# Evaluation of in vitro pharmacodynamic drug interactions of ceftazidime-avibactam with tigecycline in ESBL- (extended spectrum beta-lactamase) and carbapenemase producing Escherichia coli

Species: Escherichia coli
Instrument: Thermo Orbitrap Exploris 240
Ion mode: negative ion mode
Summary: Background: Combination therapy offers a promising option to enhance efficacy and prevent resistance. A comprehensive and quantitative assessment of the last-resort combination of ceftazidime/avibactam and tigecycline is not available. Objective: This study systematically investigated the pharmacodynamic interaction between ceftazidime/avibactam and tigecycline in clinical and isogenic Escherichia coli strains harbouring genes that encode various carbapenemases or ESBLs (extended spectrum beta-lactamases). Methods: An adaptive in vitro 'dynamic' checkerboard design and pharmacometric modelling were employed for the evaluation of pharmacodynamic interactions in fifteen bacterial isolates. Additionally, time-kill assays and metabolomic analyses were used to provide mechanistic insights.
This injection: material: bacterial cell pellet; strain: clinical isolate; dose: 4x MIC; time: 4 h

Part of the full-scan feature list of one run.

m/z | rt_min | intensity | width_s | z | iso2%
243.0277 | 7.55 | 1.3e5 | 6 | - | -
280.9380 | 7.55 | 1.3e5 | 7 | - | -
264.0415 | 7.55 | 1.1e5 | 5 | - | -
621.3198 | 7.55 | 1.1e5 | 4 | - | -
172.7996 | 7.55 | 1.0e5 | 7 | - | -
308.9378 | 7.55 | 9.2e4 | 5 | - | -
121.9442 | 7.55 | 8.9e4 | 7 | - | -
319.9754 | 7.55 | 8.0e4 | 7 | - | -
174.8272 | 7.56 | 1.8e6 | 11 | - | -
136.8919 | 7.56 | 5.8e5 | 20 | - | -
222.0636 | 7.56 | 5.1e5 | 4 | - | -
173.0044 | 7.56 | 4.4e5 | 6 | - | -
265.0378 | 7.56 | 4.2e5 | 5 | - | -
167.8369 | 7.56 | 4.1e5 | 7 | - | -
313.9602 | 7.56 | 3.7e5 | 4 | - | -
241.0307 | 7.56 | 3.6e5 | 6 | - | -
170.8382 | 7.56 | 3.0e5 | 9 | - | -
178.8233 | 7.56 | 2.9e5 | 8 | - | -
135.8950 | 7.56 | 2.5e5 | 11 | - | -
170.8039 | 7.56 | 1.7e5 | 6 | - | -
224.0607 | 7.56 | 1.6e5 | 5 | - | -
170.8647 | 7.56 | 1.6e5 | 6 | - | -
211.9315 | 7.56 | 1.3e5 | 6 | - | -
170.8397 | 7.56 | 1.2e5 | 8 | - | -
246.0425 | 7.56 | 1.0e5 | 5 | - | -
132.9004 | 7.56 | 1.0e5 | 14 | - | -
251.9813 | 7.56 | 1.0e5 | 5 | - | -
212.9286 | 7.56 | 9.6e4 | 8 | - | -
172.8011 | 7.56 | 8.6e4 | 4 | - | -
172.8624 | 7.56 | 7.9e4 | 9 | - | -
293.1761 | 7.57 | 1.5e6 | 7 | - | -
250.9818 | 7.57 | 1.1e6 | 6 | 1 | 36
215.0330 | 7.57 | 4.5e5 | 6 | 1 | 38
170.8373 | 7.57 | 3.4e5 | 10 | - | -
199.0458 | 7.57 | 3.2e5 | 5 | - | -
315.9565 | 7.57 | 2.9e5 | 4 | - | -
222.9682 | 7.57 | 1.6e5 | 7 | - | -
236.1056 | 7.57 | 1.5e5 | 8 | - | -
317.9529 | 7.57 | 1.3e5 | 4 | - | -
231.0720 | 7.57 | 1.1e5 | 4 | - | -
325.0046 | 7.57 | 1.0e5 | 4 | - | -
360.9355 | 7.57 | 9.6e4 | 6 | - | -
154.0608 | 7.57 | 9.3e4 | 6 | - | -
221.1549 | 7.57 | 8.4e4 | 8 | - | -
164.8363 | 7.58 | 2.2e6 | 21 | - | -
134.8948 | 7.58 | 2.0e6 | 14 | - | -
210.9318 | 7.58 | 1.6e6 | 7 | - | -
167.8346 | 7.58 | 1.4e6 | 8 | 1 | 20
300.9682 | 7.58 | 5.3e5 | 6 | - | -
158.8470 | 7.58 | 4.4e5 | 21 | - | -
194.9061 | 7.58 | 3.2e5 | 8 | - | -
110.8992 | 7.58 | 2.9e5 | 30 | - | -
282.0068 | 7.58 | 2.7e5 | 5 | - | -
166.9840 | 7.58 | 2.2e5 | 6 | - | -
196.9945 | 7.58 | 2.0e5 | 7 | - | -
277.9780 | 7.58 | 2.0e5 | 5 | 1 | 28
222.9909 | 7.58 | 1.9e5 | 6 | - | -
241.0015 | 7.58 | 1.7e5 | 6 | - | -
299.9719 | 7.58 | 1.6e5 | 5 | - | -
440.9927 | 7.58 | 1.4e5 | 6 | - | -
204.0879 | 7.58 | 9.1e4 | 4 | - | -
431.1271 | 7.58 | 8.9e4 | 5 | - | -
178.8267 | 7.58 | 8.8e4 | 10 | - | -
221.9945 | 7.58 | 8.5e4 | 4 | - | -
137.8920 | 7.58 | 8.5e4 | 9 | - | -
188.0931 | 7.58 | 8.1e4 | 5 | - | -
161.8425 | 7.59 | 1.2e6 | 6 | - | -
159.8454 | 7.59 | 1.2e6 | 8 | - | -
276.9781 | 7.59 | 1.2e6 | 5 | - | -
94.9252 | 7.59 | 8.9e5 | 5 | - | -
312.9086 | 7.59 | 7.6e5 | 6 | 1 | 43
286.9122 | 7.59 | 5.7e5 | 8 | - | -
168.8326 | 7.59 | 5.7e5 | 10 | - | -
220.9712 | 7.59 | 4.2e5 | 7 | - | -
278.9752 | 7.59 | 4.2e5 | 5 | - | -
209.9344 | 7.59 | 4.2e5 | 6 | 1 | -
108.9021 | 7.59 | 4.0e5 | 31 | - | -
252.9418 | 7.59 | 3.4e5 | 12 | - | -
275.9818 | 7.59 | 2.8e5 | 6 | - | -
311.9123 | 7.59 | 2.2e5 | 6 | - | -
336.8989 | 7.59 | 2.1e5 | 7 | - | -
171.8321 | 7.59 | 1.6e5 | 8 | - | -
234.9313 | 7.59 | 1.4e5 | 7 | - | -
287.9118 | 7.59 | 1.0e5 | 6 | - | -
301.9678 | 7.59 | 9.5e4 | 4 | - | -
324.9451 | 7.59 | 9.1e4 | 7 | - | -
404.9424 | 7.59 | 8.5e4 | 6 | - | -
277.9314 | 7.59 | 8.3e4 | 5 | - | -
200.9513 | 7.59 | 8.3e4 | 4 | - | -
339.9278 | 7.59 | 8.1e4 | 4 | - | -
380.9062 | 7.59 | 8.0e4 | 5 | - | -
96.9698 | 7.59 | 8.0e4 | 9 | - | -
166.8352 | 7.60 | 1.2e6 | 4 | - | -
198.9545 | 7.60 | 8.1e5 | 11 | - | -
276.9317 | 7.60 | 3.6e5 | 11 | - | -
280.0097 | 7.60 | 2.6e5 | 6 | - | -
329.9230 | 7.60 | 2.5e5 | 6 | - | -
288.9092 | 7.60 | 2.1e5 | 11 | - | -
257.9250 | 7.60 | 1.3e5 | 6 | - | -
251.9453 | 7.60 | 9.2e4 | 8 | - | -
328.9593 | 7.60 | 8.2e4 | 8 | - | -
199.9541 | 7.60 | 8.2e4 | 10 | - | -
92.9281 | 7.61 | 1.4e6 | 9 | - | -
154.9340 | 7.61 | 1.7e5 | 18 | - | -
254.9388 | 7.61 | 1.5e5 | 7 | - | -
96.9222 | 7.61 | 1.3e5 | 8 | - | -
146.8670 | 7.61 | 1.1e5 | 25 | - | -
259.9209 | 7.61 | 8.6e4 | 7 | - | -
128.8923 | 7.62 | 1.5e6 | 7 | 1 | -
166.8355 | 7.62 | 1.2e6 | 16 | - | -
171.8344 | 7.62 | 1.1e6 | 9 | - | -
330.9192 | 7.62 | 9.2e5 | 6 | 1 | 41
128.0355 | 7.62 | 9.1e5 | 3 | - | -
172.9580 | 7.62 | 5.6e5 | 10 | - | -
258.9212 | 7.62 | 4.5e5 | 10 | - | -
232.9249 | 7.62 | 4.4e5 | 11 | - | -
152.9368 | 7.62 | 2.3e5 | 25 | - | -
154.9476 | 7.62 | 1.7e5 | 9 | - | -
268.9015 | 7.62 | 8.6e4 | 13 | - | -
339.3273 | 7.63 | 1.1e5 | 27 | 1 | -
275.9354 | 7.63 | 8.5e4 | 12 | - | -
250.9454 | 7.64 | 1.0e5 | 6 | - | -
223.0441 | 7.64 | 9.7e4 | 6 | - | -
302.0179 | 7.64 | 8.2e4 | 7 | - | -
128.0355 | 7.66 | 1.1e6 | 3 | - | -
156.0435 | 7.66 | 9.5e5 | 4 | 1 | 32
224.0405 | 7.66 | 3.3e5 | 7 | - | -
133.0523 | 7.66 | 1.3e5 | 5 | - | -
171.0664 | 7.69 | 1.1e5 | 7 | - | -
180.0879 | 7.69 | 9.2e4 | 10 | - | -
130.8894 | 7.70 | 1.7e6 | 11 | 1 | 33
134.8838 | 7.72 | 9.8e4 | 23 | - | -
136.8633 | 7.73 | 7.2e5 | 4 | - | -
165.8375 | 7.76 | 2.2e6 | 3 | - | -
192.9588 | 7.76 | 1.5e5 | 21 | - | -
89.0245 | 7.77 | 7.7e5 | 13 | - | -
221.8426 | 7.77 | 1.9e5 | 6 | - | -
255.8223 | 7.78 | 2.3e6 | 5 | - | -
257.8193 | 7.78 | 2.2e6 | 5 | - | -
61.0182 | 7.78 | 1.9e6 | 7 | - | -
141.0171 | 7.78 | 1.3e6 | 5 | 1 | -
173.8314 | 7.78 | 1.1e6 | 6 | - | -
259.8163 | 7.78 | 6.6e5 | 5 | - | -
166.8368 | 7.78 | 6.5e5 | 13 | - | -
159.9057 | 7.78 | 6.0e5 | 8 | 1 | 13
223.7986 | 7.78 | 2.9e5 | 3 | - | -
219.8455 | 7.78 | 2.8e5 | 5 | - | -
186.9248 | 7.78 | 2.3e5 | 5 | - | -
221.8007 | 7.78 | 2.3e5 | 4 | - | -
174.8396 | 7.78 | 2.2e5 | 5 | - | -
189.8616 | 7.78 | 1.9e5 | 4 | - | -
234.9759 | 7.78 | 1.9e5 | 6 | - | -
225.7960 | 7.78 | 1.8e5 | 3 | - | -
261.8925 | 7.78 | 1.6e5 | 5 | - | -
242.9667 | 7.78 | 1.5e5 | 6 | - | -
253.8270 | 7.78 | 1.5e5 | 4 | - | -
263.8896 | 7.78 | 1.5e5 | 3 | - | -
256.8222 | 7.78 | 1.3e5 | 4 | - | -
258.8191 | 7.78 | 1.3e5 | 4 | - | -
367.8931 | 7.78 | 1.2e5 | 3 | - | -
299.8663 | 7.78 | 1.2e5 | 5 | - | -
297.8693 | 7.78 | 1.1e5 | 5 | - | -
216.9252 | 7.78 | 1.0e5 | 7 | - | -
191.8590 | 7.78 | 1.0e5 | 3 | - | -
127.0015 | 7.78 | 9.8e4 | 5 | - | -
206.9747 | 7.78 | 8.9e4 | 5 | - | -
261.8134 | 7.78 | 8.5e4 | 5 | - | -
187.8611 | 7.78 | 8.4e4 | 4 | - | -
365.8960 | 7.78 | 8.1e4 | 3 | - | -
179.9557 | 7.79 | 1.3e5 | 7 | - | -
178.9784 | 7.79 | 9.7e4 | 32 | - | -
128.8923 | 7.81 | 1.4e6 | 10 | - | -
168.9144 | 7.81 | 1.3e5 | 29 | - | -
313.9086 | 7.81 | 9.8e4 | 11 | - | -
144.8699 | 7.81 | 9.1e4 | 25 | - | -
130.8894 | 7.82 | 1.4e6 | 6 | - | -
128.0355 | 7.82 | 9.6e5 | 4 | 1 | -
133.0523 | 7.82 | 1.2e5 | 5 | - | -
158.9393 | 7.82 | 1.0e5 | 11 | - | -
61.0182 | 7.83 | 1.5e6 | 5 | - | -
276.9318 | 7.83 | 3.1e5 | 9 | - | -
198.9545 | 7.84 | 6.1e5 | 9 | - | -
254.9388 | 7.84 | 1.0e5 | 10 | - | -
112.9857 | 7.85 | 3.6e5 | 4 | - | -
197.9581 | 7.85 | 1.6e5 | 9 | - | -
75.0088 | 7.86 | 3.2e5 | 13 | - | -
70.9462 | 7.86 | 1.1e5 | 8 | - | -
140.9761 | 7.86 | 8.2e4 | 7 | - | -
83.0252 | 7.87 | 5.9e5 | 15 | - | -
72.9432 | 7.87 | 1.2e5 | 6 | - | -
145.0508 | 7.87 | 1.2e5 | 7 | - | -
112.9994 | 7.87 | 8.5e4 | 9 | - | -
88.0041 | 7.87 | 8.0e4 | 11 | - | -
117.0195 | 7.88 | 1.4e6 | 7 | 1 | -
131.0352 | 7.88 | 1.3e5 | 7 | - | -
132.8680 | 7.89 | 1.8e6 | 2 | - | -
128.8923 | 7.89 | 1.2e6 | 2 | - | -
112.9857 | 7.89 | 4.5e5 | 2 | - | -
258.9212 | 7.89 | 3.2e5 | 9 | - | -
252.9418 | 7.89 | 2.3e5 | 11 | - | -
187.0978 | 7.89 | 9.7e4 | 8 | - | -
89.0245 | 7.90 | 1.0e6 | 5 | - | -
83.0252 | 7.90 | 6.2e5 | 3 | - | -
60.0174 | 7.91 | 1.4e6 | 3 | - | -
172.9581 | 7.91 | 2.3e5 | 10 | - | -
116.0355 | 7.91 | 9.9e4 | 9 | - | -
275.9354 | 7.91 | 8.6e4 | 9 | - | -
130.8894 | 7.93 | 1.4e6 | 6 | - | -
128.8923 | 7.93 | 1.2e6 | 4 | - | -
330.9192 | 7.93 | 6.0e5 | 11 | 1 | 41
75.0088 | 7.93 | 4.0e5 | 13 | - | -
314.9056 | 7.93 | 1.9e5 | 11 | - | -
329.9229 | 7.93 | 1.5e5 | 10 | - | -
257.9250 | 7.93 | 9.7e4 | 10 | - | -
173.0820 | 7.94 | 9.8e4 | 8 | - | -
234.9313 | 7.94 | 8.5e4 | 10 | - | -
176.9812 | 7.95 | 1.7e5 | 32 | - | -
98.0249 | 7.95 | 1.0e5 | 21 | - | -
174.8610 | 7.96 | 8.0e4 | 8 | - | -
111.0202 | 7.96 | 8.0e4 | 41 | - | -
170.9114 | 7.96 | 7.8e4 | 26 | - | -
164.8398 | 7.97 | 2.1e6 | 7 | - | -
165.8375 | 7.97 | 2.1e6 | 7 | - | -
92.9281 | 7.97 | 1.0e6 | 5 | - | -
159.9057 | 7.97 | 6.5e5 | 4 | 1 | 10
194.9060 | 7.97 | 3.1e5 | 4 | - | -
129.0559 | 7.97 | 1.4e5 | 60 | - | -
179.9557 | 7.97 | 1.2e5 | 6 | - | -
213.8799 | 7.97 | 8.6e4 | 6 | - | -
259.8162 | 7.98 | 1.1e6 | 3 | - | -
219.8455 | 7.98 | 3.5e5 | 3 | - | -
225.7960 | 7.98 | 2.8e5 | 6 | - | -
221.8425 | 7.98 | 2.3e5 | 4 | - | -
253.8268 | 7.98 | 2.1e5 | 2 | - | -
256.8220 | 7.98 | 1.7e5 | 4 | - | -
258.8190 | 7.98 | 1.6e5 | 2 | - | -
261.8133 | 7.98 | 1.3e5 | 3 | - | -
180.8597 | 7.98 | 1.0e5 | 7 | - | -
176.8263 | 7.99 | 1.3e6 | 6 | - | -
223.7985 | 7.99 | 5.5e5 | 6 | - | -
170.0920 | 7.99 | 4.0e5 | 30 | - | -
175.8284 | 7.99 | 3.3e5 | 6 | - | -
178.8233 | 7.99 | 1.5e5 | 6 | - | -
61.0181 | 8.00 | 1.9e6 | 4 | - | -
174.8272 | 8.00 | 1.4e6 | 6 | - | -
134.8663 | 8.00 | 1.2e6 | 5 | - | -
136.8634 | 8.00 | 1.1e6 | 8 | - | -
153.8688 | 8.00 | 9.5e5 | 4 | - | -
136.8918 | 8.00 | 6.9e5 | 6 | - | -
155.8658 | 8.00 | 6.5e5 | 4 | - | -
186.9248 | 8.00 | 3.7e5 | 4 | - | -
210.9463 | 8.00 | 2.3e5 | 3 | - | -
135.8949 | 8.00 | 2.3e5 | 6 | - | -
191.8588 | 8.00 | 2.0e5 | 3 | - | -
206.9746 | 8.00 | 1.8e5 | 4 | - | -
119.9471 | 8.00 | 1.7e5 | 5 | - | -
87.0088 | 8.00 | 1.6e5 | 48 | - | -
101.0245 | 8.00 | 1.5e5 | 29 | - | -
157.8628 | 8.00 | 1.3e5 | 4 | - | -
154.8689 | 8.00 | 1.1e5 | 4 | - | -
61.9873 | 8.00 | 1.1e5 | 3 | - | -
300.7490 | 8.00 | 1.0e5 | 3 | - | -
231.9787 | 8.00 | 9.0e4 | 51 | - | -
137.8919 | 8.00 | 8.9e4 | 5 | - | -
201.8022 | 8.01 | 1.3e6 | 3 | - | -
193.8157 | 8.01 | 6.4e5 | 3 | - | -
187.8611 | 8.01 | 2.5e5 | 3 | - | -
189.8582 | 8.01 | 1.7e5 | 3 | - | -
171.1029 | 8.01 | 1.1e5 | 57 | - | -
190.8594 | 8.01 | 1.1e5 | 3 | - | -
179.0382 | 8.01 | 9.9e4 | 6 | - | -
130.0875 | 8.01 | 9.3e4 | 25 | - | -
173.8291 | 8.01 | 7.6e4 | 6 | - | -
89.0245 | 8.02 | 1.3e6 | 6 | 1 | -
167.8369 | 8.02 | 6.2e5 | 5 | 1 | 92
261.8924 | 8.02 | 4.1e5 | 4 | - | -
234.9760 | 8.02 | 3.4e5 | 52 | - | -
240.9698 | 8.02 | 3.4e5 | 45 | - | -
263.8895 | 8.02 | 3.3e5 | 4 | - | -
299.8662 | 8.02 | 2.7e5 | 4 | - | -
367.8928 | 8.02 | 2.5e5 | 4 | - | -
297.8691 | 8.02 | 2.3e5 | 4 | - | -
242.9666 | 8.02 | 2.2e5 | 36 | - | -
236.9714 | 8.02 | 1.3e5 | 51 | - | -
105.9895 | 8.02 | 1.1e5 | 8 | - | -
301.8632 | 8.02 | 1.0e5 | 4 | - | -
187.0100 | 8.02 | 9.6e4 | 52 | - | -
241.2175 | 8.02 | 9.4e4 | 56 | - | -
192.8565 | 8.02 | 7.8e4 | 3 | - | -
201.0257 | 8.03 | 1.4e6 | 53 | 1 | 14
217.0032 | 8.03 | 8.8e5 | 53 | - | -
146.9661 | 8.03 | 4.8e5 | 3 | - | -
221.8006 | 8.03 | 4.5e5 | 6 | - | -
102.0561 | 8.03 | 9.1e4 | 9 | - | -
142.9753 | 8.04 | 7.7e5 | 3 | - | -
83.0251 | 8.04 | 7.3e5 | 11 | 1 | -
123.9022 | 8.04 | 7.0e5 | 9 | - | -
180.9237 | 8.04 | 4.9e5 | 2 | - | -
125.9004 | 8.04 | 3.0e5 | 8 | - | -
235.9738 | 8.04 | 2.7e5 | 51 | - | -
162.9400 | 8.04 | 1.8e5 | 3 | - | -
125.8992 | 8.04 | 1.8e5 | 9 | - | -
182.9216 | 8.04 | 1.6e5 | 3 | - | -
155.8743 | 8.04 | 1.3e5 | 3 | - | -
94.9655 | 8.04 | 7.9e4 | 3 | - | -
244.9654 | 8.05 | 1.3e5 | 43 | - | -
232.9755 | 8.05 | 1.0e5 | 45 | - | -
231.0355 | 8.05 | 8.0e4 | 5 | - | -
127.0014 | 8.06 | 3.2e5 | 9 | - | -
61.0181 | 8.08 | 2.1e6 | 12 | - | -
328.9008 | 8.08 | 2.6e5 | 6 | - | -
159.9655 | 8.08 | 1.4e5 | 12 | - | -
132.9466 | 8.09 | 8.8e5 | 7 | 1 | 31
434.9484 | 8.09 | 3.2e5 | 6 | 1 | 24
426.8779 | 8.09 | 2.1e5 | 7 | 1 | 60
299.0025 | 8.09 | 2.1e5 | 9 | - | -
330.8982 | 8.09 | 1.3e5 | 6 | - | -
420.9328 | 8.09 | 1.0e5 | 6 | - | -
622.8311 | 8.09 | 8.9e4 | 6 | - | -
494.9567 | 8.09 | 7.8e4 | 7 | 1 | 33
450.9224 | 8.10 | 1.7e6 | 4 | 1 | 25
254.9680 | 8.10 | 1.2e6 | 5 | 1 | 16
548.8991 | 8.10 | 5.6e5 | 5 | 1 | 32
338.9296 | 8.10 | 5.1e5 | 6 | 1 | 23
336.9713 | 8.10 | 3.9e5 | 7 | 1 | 17
144.9735 | 8.10 | 2.5e5 | 7 | - | -
646.8758 | 8.10 | 2.4e5 | 4 | 1 | 45
534.8834 | 8.10 | 1.8e5 | 4 | - | -
532.9251 | 8.10 | 1.5e5 | 6 | - | -
240.9524 | 8.10 | 1.4e5 | 6 | - | -
524.8547 | 8.10 | 1.3e5 | 7 | 1 | 66
632.8603 | 8.10 | 1.1e5 | 4 | - | -
128.9597 | 8.10 | 9.5e4 | 7 | - | -
536.8816 | 8.10 | 8.1e4 | 4 | - | -
112.9226 | 8.10 | 8.0e4 | 7 | - | -
436.9067 | 8.11 | 4.2e5 | 6 | 1 | 26
396.9800 | 8.11 | 1.3e5 | 7 | 1 | -
143.9787 | 8.11 | 9.8e4 | 7 | - | -
744.8527 | 8.11 | 9.2e4 | 6 | 1 | 64
314.9803 | 8.11 | 8.1e4 | 13 | - | -
238.9941 | 8.12 | 2.2e5 | 8 | - | -
179.0383 | 8.12 | 1.4e5 | 7 | - | -
147.9467 | 8.12 | 9.6e4 | 6 | - | -
221.0308 | 8.14 | 3.5e5 | 9 | 1 | -
156.9963 | 8.14 | 1.6e5 | 6 | - | -
352.2135 | 8.14 | 1.5e5 | 9 | 1 | -
585.3433 | 8.15 | 2.7e5 | 11 | 1 | -
61.9884 | 8.17 | 1.2e6 | 4 | - | -
132.8680 | 8.19 | 1.7e6 | 3 | - | -
179.0383 | 8.19 | 1.2e5 | 8 | - | -
127.0014 | 8.20 | 4.0e5 | 5 | - | -
85.9997 | 8.20 | 1.0e5 | 43 | - | -
61.0183 | 8.21 | 1.8e6 | 3 | - | -
61.9884 | 8.22 | 2.0e6 | 2 | - | -
83.0251 | 8.23 | 6.0e5 | 11 | - | -
180.9237 | 8.24 | 4.8e5 | 6 | - | -
136.8633 | 8.24 | 4.7e5 | 5 | - | -
89.0245 | 8.25 | 9.8e5 | 12 | - | -
61.9884 | 8.26 | 2.4e6 | 3 | - | -
162.9401 | 8.26 | 3.1e5 | 9 | - | -
132.8680 | 8.27 | 2.2e6 | 5 | - | -
146.9661 | 8.27 | 8.4e5 | 3 | - | -
61.0181 | 8.28 | 1.9e6 | 2 | - | -
180.9238 | 8.28 | 4.6e5 | 16 | - | -
132.8680 | 8.30 | 2.2e6 | 8 | - | -
61.0182 | 8.30 | 1.9e6 | 6 | - | -
136.8634 | 8.30 | 5.6e5 | 9 | - | -
182.9218 | 8.30 | 1.9e5 | 16 | - | -
61.0182 | 8.34 | 1.9e6 | 7 | - | -
112.9857 | 8.34 | 3.3e5 | 11 | - | -
155.8744 | 8.34 | 1.1e5 | 40 | - | -
73.0296 | 8.36 | 2.7e5 | 5 | - | -
227.7939 | 8.37 | 1.1e5 | 38 | - | -
179.0383 | 8.40 | 1.0e5 | 7 | - | -
170.8334 | 8.41 | 9.0e5 | 3 | - | -
127.0014 | 8.42 | 3.6e5 | 12 | - | -
250.9818 | 8.43 | 8.6e4 | 32 | - | -
156.9910 | 8.44 | 2.2e6 | 3 | - | -
176.8263 | 8.44 | 1.0e5 | 3 | - | -
132.8680 | 8.46 | 2.1e6 | 13 | - | -
223.7985 | 8.46 | 8.8e5 | 38 | - | -
89.0245 | 8.46 | 8.0e5 | 5 | - | -
127.0015 | 8.46 | 3.2e5 | 2 | - | -
173.8314 | 8.46 | 1.1e5 | 3 | - | -
179.0383 | 8.46 | 1.0e5 | 4 | - | -
202.0292 | 8.46 | 8.2e4 | 55 | - | -
136.8634 | 8.47 | 5.0e5 | 6 | - | -
225.7961 | 8.47 | 4.6e5 | 39 | - | -
61.0182 | 8.49 | 1.9e6 | 4 | - | -
156.9911 | 8.49 | 1.8e6 | 10 | - | -
73.0296 | 8.49 | 2.8e5 | 10 | - | -
61.0182 | 8.54 | 2.0e6 | 7 | - | -
167.8370 | 8.54 | 2.2e5 | 5 | - | -
172.8323 | 8.54 | 2.2e5 | 9 | - | -
171.8344 | 8.55 | 2.1e5 | 6 | - | -
175.8285 | 8.55 | 7.6e4 | 9 | - | -
89.0245 | 8.57 | 7.7e5 | 7 | - | -
167.8369 | 8.58 | 2.7e5 | 2 | - | -
221.8007 | 8.59 | 7.0e5 | 39 | - | -
136.8634 | 8.59 | 5.0e5 | 6 | - | -
